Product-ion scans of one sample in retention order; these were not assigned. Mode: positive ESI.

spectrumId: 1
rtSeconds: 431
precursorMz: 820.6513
m/z	intensità
762.5987	1.000
184.0734	0.671
580.5394	0.144
721.5601	0.106
579.5348	0.043
679.5648	0.040
END

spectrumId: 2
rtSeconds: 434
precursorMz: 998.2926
m/z	intensità
998.2902	1.000
355.0707	0.266
371.0972	0.186
963.2418	0.168
429.0910	0.145
445.1211	0.090
341.0173	0.074
503.1121	0.073
281.0521	0.069
445.0998	0.029
END

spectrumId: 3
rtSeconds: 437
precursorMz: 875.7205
m/z	intensità
788.6146	1.000
184.0730	0.117
END

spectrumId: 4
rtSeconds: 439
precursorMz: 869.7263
m/z	intensità
811.6647	1.000
184.0733	0.177
END

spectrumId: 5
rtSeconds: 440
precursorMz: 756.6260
m/z	intensità
738.6217	1.000
576.5707	0.437
615.5621	0.354
264.2682	0.146
236.2363	0.145
558.5603	0.132
184.0728	0.088
594.5794	0.051
614.5528	0.042
END

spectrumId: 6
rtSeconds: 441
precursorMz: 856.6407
m/z	intensità
856.6404	1.000
184.0730	0.132
798.6321	0.116
739.6230	0.011
738.6282	0.007
796.5179	0.006
773.5408	0.006
END

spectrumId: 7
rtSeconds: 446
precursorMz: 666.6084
m/z	intensità
666.5999	1.000
549.5415	0.391
100.1126	0.346
567.5562	0.118
369.3522	0.076
548.5392	0.067
236.2347	0.064
531.5282	0.063
237.2411	0.061
631.5323	0.037
END

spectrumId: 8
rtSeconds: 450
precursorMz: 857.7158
m/z	intensità
799.6622	1.000
184.0729	0.189
END

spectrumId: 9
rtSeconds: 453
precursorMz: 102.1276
m/z	intensità
102.1294	1.000
60.0475	0.452
60.0828	0.145
58.0683	0.115
74.0994	0.079
72.0838	0.027
END

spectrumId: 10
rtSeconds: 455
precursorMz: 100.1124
m/z	intensità
55.0575	1.000
83.0873	0.754
100.1139	0.658
53.0415	0.050
END

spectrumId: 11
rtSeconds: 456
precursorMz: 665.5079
m/z	intensità
665.5038	1.000
497.2709	0.622
609.4005	0.542
553.3340	0.482
496.2647	0.255
552.3263	0.112
566.5915	0.103
440.1994	0.068
609.3610	0.060
552.3474	0.057
END

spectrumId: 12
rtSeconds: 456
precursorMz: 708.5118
m/z	intensità
708.5132	1.000
663.4542	0.683
607.3923	0.447
667.2348	0.152
551.3242	0.114
551.3475	0.095
495.2733	0.090
567.5735	0.077
END

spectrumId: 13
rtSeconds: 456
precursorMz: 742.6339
m/z	intensità
184.0750	1.000
601.5157	0.487
707.4898	0.264
100.1124	0.233
337.2814	0.211
689.5113	0.156
END

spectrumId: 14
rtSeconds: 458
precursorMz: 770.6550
m/z	intensità
752.6375	1.000
590.5901	0.483
184.0717	0.357
236.2329	0.215
629.5454	0.162
572.5636	0.108
572.5906	0.070
608.5686	0.053
608.6052	0.053
250.2491	0.047
END

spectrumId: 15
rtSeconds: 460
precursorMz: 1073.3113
m/z	intensità
1073.3174	1.000
355.0728	0.149
372.1026	0.104
371.1045	0.100
1038.2588	0.097
445.1191	0.094
429.0867	0.093
356.0677	0.087
446.1180	0.073
281.0515	0.045
END

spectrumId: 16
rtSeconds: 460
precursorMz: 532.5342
m/z	intensità
515.4172	1.000
329.2173	0.668
151.0941	0.554
143.0149	0.536
515.3675	0.318
151.1015	0.231
89.0592	0.197
161.0234	0.178
55.0216	0.130
319.2870	0.094
END

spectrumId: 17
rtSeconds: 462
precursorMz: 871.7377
m/z	intensità
813.6827	1.000
184.0730	0.175
871.7343	0.110
END

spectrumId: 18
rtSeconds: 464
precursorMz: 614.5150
m/z	intensità
614.5162	1.000
100.1122	0.240
579.3750	0.074
563.3459	0.073
295.0321	0.054
281.0125	0.033
551.3059	0.028
267.0028	0.023
83.0880	0.015
133.0881	0.014
END

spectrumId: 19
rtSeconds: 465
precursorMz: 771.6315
m/z	intensità
771.6272	1.000
630.6181	0.564
612.6074	0.177
753.6328	0.081
184.0741	0.043
264.2687	0.038
END

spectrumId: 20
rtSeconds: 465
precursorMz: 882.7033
m/z	intensità
824.6527	1.000
882.7018	0.147
184.0724	0.103
END

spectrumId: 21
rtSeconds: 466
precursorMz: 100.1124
m/z	intensità
55.0578	1.000
83.0879	0.763
100.1149	0.611
53.0418	0.042
END

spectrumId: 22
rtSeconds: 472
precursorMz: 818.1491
m/z	intensità
184.0741	1.000
818.1394	0.739
813.6882	0.310
655.6379	0.308
185.0760	0.263
799.6633	0.147
186.0790	0.132
637.6326	0.122
760.5723	0.107
124.9997	0.060
END

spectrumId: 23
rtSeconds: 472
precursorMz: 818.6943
m/z	intensità
184.0724	1.000
760.5782	0.963
813.6927	0.232
801.6776	0.226
656.6473	0.221
185.0763	0.209
776.5995	0.123
186.0771	0.103
638.6370	0.090
633.5839	0.081
END

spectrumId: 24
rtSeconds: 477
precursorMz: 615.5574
m/z	intensità
580.5316	1.000
341.3005	0.329
313.2572	0.194
314.2806	0.168
100.1121	0.142
315.2626	0.142
340.2904	0.129
339.2893	0.110
101.1150	0.097
579.5391	0.096
END

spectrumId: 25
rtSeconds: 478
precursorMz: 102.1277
m/z	intensità
102.1298	1.000
60.0482	0.532
58.0678	0.172
60.0847	0.140
74.0983	0.082
72.0837	0.029
END

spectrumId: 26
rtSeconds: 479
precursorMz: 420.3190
m/z	intensità
420.3191	1.000
325.0375	0.314
162.9466	0.227
325.0506	0.206
296.9945	0.175
282.9523	0.171
312.9840	0.135
264.2698	0.124
411.3074	0.103
222.0179	0.076
END

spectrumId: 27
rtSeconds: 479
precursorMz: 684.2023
m/z	intensità
684.2027	1.000
429.0888	0.335
341.0178	0.245
355.0698	0.132
221.0844	0.062
281.0506	0.043
207.0316	0.037
266.9987	0.035
400.9850	0.033
147.0654	0.020
END

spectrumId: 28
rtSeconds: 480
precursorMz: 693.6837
m/z	intensità
576.5716	1.000
594.5771	0.322
693.6913	0.272
236.2352	0.264
558.5631	0.067
546.5569	0.047
END

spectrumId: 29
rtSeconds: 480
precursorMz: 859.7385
m/z	intensità
801.6786	1.000
184.0718	0.201
760.5859	0.046
END

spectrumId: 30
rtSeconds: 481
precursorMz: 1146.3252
m/z	intensità
1146.3209	1.000
355.0704	0.136
371.0999	0.124
429.0898	0.097
445.1179	0.089
1111.2892	0.070
503.1118	0.041
341.0170	0.039
281.0482	0.037
1111.2582	0.036
END

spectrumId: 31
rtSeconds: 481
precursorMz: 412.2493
m/z	intensità
100.1135	1.000
412.2540	0.871
83.0887	0.197
88.1129	0.044
END

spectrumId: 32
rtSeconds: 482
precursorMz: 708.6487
m/z	intensità
88.0769	1.000
603.5889	0.769
88.1133	0.764
602.5984	0.388
621.6038	0.373
262.2556	0.309
607.4034	0.253
593.5468	0.250
663.4682	0.226
667.2336	0.210
END

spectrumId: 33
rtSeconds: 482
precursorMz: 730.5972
m/z	intensità
339.2808	1.000
184.0720	0.800
589.5461	0.533
665.3986	0.471
411.3188	0.408
392.2757	0.362
420.3141	0.300
629.6058	0.183
59.0599	0.169
695.5673	0.096
END

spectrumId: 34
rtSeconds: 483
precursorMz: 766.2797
m/z	intensità
766.2856	1.000
100.1128	0.192
492.3676	0.060
55.0585	0.027
643.5310	0.023
469.3731	0.020
END

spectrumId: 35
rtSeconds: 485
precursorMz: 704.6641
m/z	intensità
704.6648	1.000
59.0630	0.116
184.0741	0.069
628.5997	0.033
185.0754	0.010
262.2589	0.009
605.6050	0.008
646.6193	0.008
610.5856	0.008
702.4077	0.007
END

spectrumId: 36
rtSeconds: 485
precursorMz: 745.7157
m/z	intensità
628.6042	1.000
646.6136	0.348
745.7148	0.280
262.2534	0.122
610.5917	0.097
264.2686	0.087
END

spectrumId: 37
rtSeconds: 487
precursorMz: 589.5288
m/z	intensità
589.5296	1.000
59.0629	0.448
END

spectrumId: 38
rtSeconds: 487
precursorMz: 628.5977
m/z	intensità
628.6002	1.000
411.3499	0.345
439.3828	0.241
264.2674	0.191
262.2537	0.158
610.5983	0.079
340.2949	0.051
610.5814	0.050
383.3179	0.043
593.5361	0.042
END

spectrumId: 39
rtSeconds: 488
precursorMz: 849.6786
m/z	intensità
849.6743	1.000
790.6042	0.131
666.6133	0.102
184.0746	0.022
846.9774	0.008
791.6302	0.008
837.6482	0.006
754.4064	0.006
626.6125	0.005
614.6322	0.005
END

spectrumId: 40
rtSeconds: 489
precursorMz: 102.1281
m/z	intensità
102.1294	1.000
60.0473	0.356
60.0840	0.160
58.0681	0.147
74.0992	0.093
72.0835	0.029
END

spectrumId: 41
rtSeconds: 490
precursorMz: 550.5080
m/z	intensità
550.5069	1.000
421.3498	0.375
149.0577	0.186
477.4117	0.133
476.4247	0.089
207.0376	0.088
END

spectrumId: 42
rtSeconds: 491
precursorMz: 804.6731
m/z	intensità
804.6833	1.000
184.0728	0.173
185.0758	0.039
621.4635	0.012
186.0806	0.010
751.4698	0.009
746.5980	0.007
END

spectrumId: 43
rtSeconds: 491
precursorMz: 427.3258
m/z	intensità
427.3263	1.000
418.3224	0.337
162.9457	0.132
264.2651	0.129
222.0160	0.090
100.1142	0.038
118.9202	0.033
END

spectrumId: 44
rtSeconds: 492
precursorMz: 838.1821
m/z	intensità
778.6078	1.000
654.6162	0.739
779.6110	0.209
838.1821	0.106
655.6268	0.082
END

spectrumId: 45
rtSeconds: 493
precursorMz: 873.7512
m/z	intensità
815.6989	1.000
873.7464	0.157
184.0725	0.136
END

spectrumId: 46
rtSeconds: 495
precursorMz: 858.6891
m/z	intensità
184.0730	1.000
837.6765	0.973
838.6881	0.783
385.2733	0.481
815.6972	0.420
474.3732	0.414
816.6984	0.380
800.6465	0.349
763.5091	0.308
717.6136	0.287
END

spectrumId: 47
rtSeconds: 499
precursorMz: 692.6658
m/z	intensità
692.6657	1.000
59.0633	0.104
593.6042	0.038
674.6395	0.022
616.5984	0.018
369.3498	0.016
577.5106	0.016
262.2542	0.013
280.2650	0.008
675.6001	0.008
END

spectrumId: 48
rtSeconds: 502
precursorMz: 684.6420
m/z	intensità
684.6454	1.000
666.6417	0.401
648.6172	0.067
429.0942	0.046
341.0109	0.045
648.6445	0.035
282.2776	0.034
300.2864	0.022
630.6138	0.019
252.2716	0.019
END

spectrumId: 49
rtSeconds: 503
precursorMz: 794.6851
m/z	intensità
794.6854	1.000
184.0710	0.123
264.2689	0.075
614.6412	0.029
100.1143	0.028
735.5287	0.022
632.6360	0.019
644.5988	0.019
602.6086	0.019
577.5096	0.014
END

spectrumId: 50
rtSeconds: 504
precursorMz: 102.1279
m/z	intensità
102.1297	1.000
60.0480	0.389
58.0684	0.158
60.0840	0.140
74.0982	0.137
72.0826	0.032
END

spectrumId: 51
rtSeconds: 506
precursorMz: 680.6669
m/z	intensità
680.6649	1.000
663.4503	0.149
381.2994	0.126
59.0632	0.118
575.5074	0.077
383.3147	0.076
407.3164	0.074
547.4765	0.041
409.3334	0.040
603.5377	0.040
END

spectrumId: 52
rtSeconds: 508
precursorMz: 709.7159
m/z	intensità
709.7145	1.000
604.6036	0.719
88.1132	0.254
622.6123	0.249
236.2373	0.151
610.6177	0.070
586.5923	0.063
574.5950	0.040
END

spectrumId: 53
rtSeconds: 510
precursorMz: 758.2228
m/z	intensità
758.2211	1.000
281.0510	0.169
503.1075	0.137
341.0176	0.097
429.0886	0.082
355.0716	0.050
415.0357	0.049
221.0842	0.040
326.9692	0.019
207.0311	0.018
END

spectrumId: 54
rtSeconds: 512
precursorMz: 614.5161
m/z	intensità
614.5210	1.000
100.1125	0.362
579.3790	0.112
563.3412	0.101
281.0143	0.086
579.5217	0.082
341.3049	0.055
549.3346	0.045
429.2236	0.035
415.2365	0.035
END

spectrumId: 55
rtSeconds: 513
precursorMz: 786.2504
m/z	intensità
786.2538	1.000
184.0720	0.768
185.0770	0.134
END

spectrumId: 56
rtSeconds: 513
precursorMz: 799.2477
m/z	intensità
799.2498	1.000
59.0617	0.118
END

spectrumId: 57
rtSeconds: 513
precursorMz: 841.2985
m/z	intensità
841.2900	1.000
100.1114	0.148
184.0799	0.075
781.5602	0.051
835.6656	0.035
829.5161	0.035
101.1181	0.025
797.5876	0.017
END

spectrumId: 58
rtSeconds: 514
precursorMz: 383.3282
m/z	intensità
383.3307	1.000
366.1796	0.054
218.9506	0.052
195.1175	0.039
169.1067	0.036
128.0900	0.032
284.1595	0.024
88.1112	0.020
182.1034	0.019
100.1157	0.014
END

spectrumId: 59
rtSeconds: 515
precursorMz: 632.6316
m/z	intensità
632.6308	1.000
614.6275	0.159
266.2844	0.124
614.6076	0.059
268.2978	0.028
284.2963	0.026
264.2639	0.021
366.3741	0.013
263.2503	0.011
END

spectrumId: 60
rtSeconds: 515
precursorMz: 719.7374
m/z	intensità
719.7418	1.000
632.6321	0.605
618.6085	0.381
88.1136	0.302
701.6541	0.193
185.0794	0.163
618.6345	0.143
282.2749	0.131
283.2859	0.105
620.6535	0.104
END

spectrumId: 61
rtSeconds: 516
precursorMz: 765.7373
m/z	intensità
648.6306	1.000
765.7403	0.298
630.6201	0.217
666.6385	0.210
580.5361	0.194
264.2686	0.137
END

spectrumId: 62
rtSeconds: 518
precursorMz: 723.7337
m/z	intensità
723.7323	1.000
618.6182	0.742
88.1134	0.286
636.6288	0.259
624.6295	0.189
264.2689	0.150
370.3562	0.086
369.3523	0.070
600.6069	0.049
606.6166	0.044
END

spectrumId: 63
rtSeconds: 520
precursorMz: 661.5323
m/z	intensità
661.5383	1.000
433.3254	0.017
562.4089	0.016
517.4070	0.010
461.3521	0.009
383.3255	0.009
461.3883	0.006
END

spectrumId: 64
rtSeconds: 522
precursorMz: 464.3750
m/z	intensità
464.3788	1.000
74.0982	0.656
447.1190	0.358
343.0172	0.244
88.1163	0.071
218.0962	0.056
341.0243	0.035
280.1351	0.031
207.0274	0.027
END

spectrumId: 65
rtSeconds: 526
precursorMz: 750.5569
m/z	intensità
750.5540	1.000
633.6378	0.532
651.6498	0.195
632.6396	0.126
88.1123	0.072
615.6287	0.065
278.2827	0.051
650.6414	0.048
614.6281	0.036
279.2862	0.034
END

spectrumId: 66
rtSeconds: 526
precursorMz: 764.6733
m/z	intensità
764.6733	1.000
579.5351	0.143
100.1131	0.142
665.6606	0.025
647.6500	0.012
102.1303	0.010
184.0732	0.008
83.0865	0.007
705.5214	0.007
659.6466	0.007
END

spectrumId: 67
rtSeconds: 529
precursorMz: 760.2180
m/z	intensità
760.2177	1.000
184.0728	0.168
281.0472	0.073
283.0490	0.072
355.0625	0.050
343.0224	0.047
221.0865	0.045
429.1004	0.043
504.0931	0.028
430.1075	0.028
END

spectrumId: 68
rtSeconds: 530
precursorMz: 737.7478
m/z	intensità
737.7478	1.000
632.6351	0.945
650.6447	0.343
88.1133	0.323
264.2690	0.228
614.6245	0.075
END

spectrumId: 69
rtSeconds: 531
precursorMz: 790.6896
m/z	intensità
790.6890	1.000
100.1132	0.111
605.5494	0.069
184.0741	0.050
672.6272	0.026
730.5521	0.014
754.6140	0.009
772.5386	0.009
772.5764	0.009
83.0882	0.007
END

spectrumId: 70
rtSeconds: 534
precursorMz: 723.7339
m/z	intensità
723.7322	1.000
632.6334	0.438
650.6465	0.187
74.0976	0.134
264.2698	0.091
706.4999	0.060
282.2825	0.041
370.3504	0.032
636.6299	0.031
636.6545	0.027
END

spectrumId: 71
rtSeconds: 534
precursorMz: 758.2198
m/z	intensità
758.2221	1.000
281.0502	0.143
503.1028	0.107
184.0727	0.104
429.0898	0.100
355.0693	0.071
341.0218	0.051
221.0851	0.050
147.0721	0.022
415.0356	0.018
END

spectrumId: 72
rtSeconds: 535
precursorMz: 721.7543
m/z	intensità
721.7536	1.000
634.6490	0.686
88.1135	0.345
616.6381	0.149
580.5353	0.134
370.3496	0.074
266.2848	0.059
369.3500	0.059
658.6524	0.046
676.6460	0.035
END

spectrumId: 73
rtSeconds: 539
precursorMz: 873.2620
m/z	intensità
873.2690	1.000
786.5976	0.142
59.0623	0.065
184.0751	0.062
59.0665	0.024
END

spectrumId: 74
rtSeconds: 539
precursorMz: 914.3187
m/z	intensità
914.3062	1.000
914.3314	0.593
879.7451	0.546
100.1115	0.203
878.7377	0.163
599.5015	0.081
896.7804	0.033
597.4954	0.027
END

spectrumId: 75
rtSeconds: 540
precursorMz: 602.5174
m/z	intensità
602.5150	1.000
88.1133	0.307
584.5858	0.059
88.0773	0.057
525.2202	0.028
415.2730	0.012
END

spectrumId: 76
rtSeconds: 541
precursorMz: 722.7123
m/z	intensità
722.7114	1.000
575.5049	0.146
425.3635	0.137
59.0623	0.131
449.3620	0.103
623.6514	0.080
463.3785	0.046
451.3778	0.045
477.3943	0.044
547.4689	0.038
END

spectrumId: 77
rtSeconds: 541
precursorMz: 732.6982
m/z	intensità
732.7020	1.000
184.0734	0.535
88.1126	0.176
674.6398	0.164
715.5885	0.080
645.5934	0.076
463.2987	0.060
211.0279	0.052
664.6436	0.051
370.3481	0.046
END

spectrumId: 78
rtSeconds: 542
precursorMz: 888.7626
m/z	intensità
853.7247	1.000
888.7527	0.831
597.4869	0.142
575.4995	0.106
573.4835	0.079
601.5137	0.044
END

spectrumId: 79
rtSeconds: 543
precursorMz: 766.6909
m/z	intensità
766.6921	1.000
100.1124	0.172
679.5594	0.016
184.0715	0.013
649.6649	0.012
83.0868	0.010
END

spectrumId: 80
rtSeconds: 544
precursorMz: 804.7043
m/z	intensità
745.4786	1.000
414.2687	0.838
573.4879	0.628
413.2657	0.620
621.4770	0.548
184.0727	0.482
575.5013	0.338
100.1137	0.302
744.6203	0.203
621.5023	0.185
END

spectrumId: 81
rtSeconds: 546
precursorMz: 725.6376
m/z	intensità
725.6383	1.000
666.4842	0.112
59.0634	0.095
542.4912	0.046
413.2694	0.028
335.1312	0.018
361.2778	0.012
610.4969	0.012
370.3501	0.011
652.6528	0.010
END

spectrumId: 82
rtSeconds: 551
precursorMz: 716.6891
m/z	intensità
716.6877	1.000
59.0629	0.223
END

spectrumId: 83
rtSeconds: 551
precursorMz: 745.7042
m/z	intensità
745.7096	1.000
88.0773	0.296
88.1137	0.159
184.0742	0.013
END

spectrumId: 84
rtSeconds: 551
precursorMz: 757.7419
m/z	intensità
757.7422	1.000
100.1134	0.584
697.5891	0.060
83.0870	0.039
337.2434	0.029
END

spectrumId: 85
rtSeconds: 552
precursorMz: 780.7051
m/z	intensità
577.5200	1.000
745.6307	0.852
721.4745	0.509
184.0738	0.357
597.4769	0.338
679.6084	0.272
100.1144	0.272
763.6378	0.217
640.6324	0.210
549.4963	0.192
END

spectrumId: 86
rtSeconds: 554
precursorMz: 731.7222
m/z	intensità
731.7200	1.000
184.0753	0.185
74.0974	0.181
671.5843	0.054
264.2690	0.044
236.2238	0.037
503.5206	0.023
102.1246	0.018
88.1097	0.015
370.3459	0.013
END

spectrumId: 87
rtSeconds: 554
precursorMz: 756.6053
m/z	intensità
756.6052	1.000
696.5853	0.281
337.2414	0.161
100.1132	0.041
184.0727	0.028
END

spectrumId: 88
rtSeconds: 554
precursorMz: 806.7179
m/z	intensità
575.5018	1.000
495.4409	0.725
702.6060	0.707
184.0733	0.630
577.5181	0.579
549.4879	0.377
88.1138	0.308
789.6619	0.204
100.1134	0.161
547.4745	0.159
END

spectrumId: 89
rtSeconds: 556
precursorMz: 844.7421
m/z	intensità
844.7345	1.000
100.1128	0.112
786.5883	0.016
827.6725	0.012
184.0727	0.009
83.0868	0.007
680.6061	0.006
659.5930	0.005
END

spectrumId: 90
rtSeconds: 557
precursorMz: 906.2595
m/z	intensità
906.2565	1.000
429.0878	0.208
355.0689	0.138
341.0164	0.066
281.0513	0.041
221.0842	0.036
503.1039	0.024
415.0330	0.012
295.1025	0.012
207.0316	0.011
END

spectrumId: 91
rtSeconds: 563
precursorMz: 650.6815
m/z	intensità
650.6797	1.000
632.6688	0.274
632.6418	0.193
282.3172	0.167
264.2683	0.070
563.4111	0.038
368.3953	0.037
551.4453	0.025
300.3250	0.020
296.3304	0.014
END

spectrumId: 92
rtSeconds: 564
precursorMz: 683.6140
m/z	intensità
683.6213	1.000
368.3391	0.831
367.3335	0.562
579.5281	0.195
666.4628	0.141
623.3196	0.123
369.3514	0.120
370.3618	0.109
579.5571	0.087
666.6000	0.087
END

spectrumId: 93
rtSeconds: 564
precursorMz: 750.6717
m/z	intensità
750.6649	1.000
88.1126	0.126
549.4869	0.096
477.3932	0.051
453.3959	0.040
493.4253	0.033
451.3747	0.029
575.5006	0.026
505.4243	0.023
479.4072	0.023
END

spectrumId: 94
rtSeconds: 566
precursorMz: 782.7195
m/z	intensità
184.0727	1.000
88.1134	0.204
723.4887	0.144
551.5056	0.138
599.5020	0.115
88.0770	0.079
523.4760	0.070
599.5231	0.057
747.6150	0.045
END

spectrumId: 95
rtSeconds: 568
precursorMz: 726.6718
m/z	intensità
726.6649	1.000
481.4247	0.273
509.4520	0.225
467.4104	0.213
453.3929	0.086
495.4396	0.077
537.4890	0.066
667.4868	0.039
88.1133	0.032
439.3858	0.025
END

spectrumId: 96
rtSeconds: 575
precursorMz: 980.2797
m/z	intensità
980.2745	1.000
429.0884	0.138
503.1067	0.105
355.0681	0.093
281.0501	0.091
221.0840	0.042
341.0158	0.036
415.0356	0.018
295.1021	0.018
963.2527	0.012
END

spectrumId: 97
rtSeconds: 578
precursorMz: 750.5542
m/z	intensità
750.5567	1.000
88.1123	0.100
732.7169	0.029
361.2694	0.025
709.3604	0.014
339.2840	0.010
END

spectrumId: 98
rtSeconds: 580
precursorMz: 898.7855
m/z	intensità
100.1130	1.000
620.4743	0.109
618.4575	0.082
83.0869	0.074
895.8947	0.052
589.5178	0.050
619.4691	0.045
END

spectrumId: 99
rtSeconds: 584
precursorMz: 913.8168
m/z	intensità
602.5226	1.000
601.5197	0.492
896.7418	0.309
604.5383	0.141
603.5349	0.063
614.4884	0.047
END

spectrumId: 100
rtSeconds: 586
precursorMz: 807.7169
m/z	intensità
807.7162	1.000
59.0628	0.103
184.0737	0.078
748.5480	0.032
771.6515	0.021
624.4902	0.019
550.4896	0.016
805.1096	0.014
624.5200	0.012
606.5219	0.012
END

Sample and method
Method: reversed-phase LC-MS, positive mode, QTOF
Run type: pooled QC
Dataset: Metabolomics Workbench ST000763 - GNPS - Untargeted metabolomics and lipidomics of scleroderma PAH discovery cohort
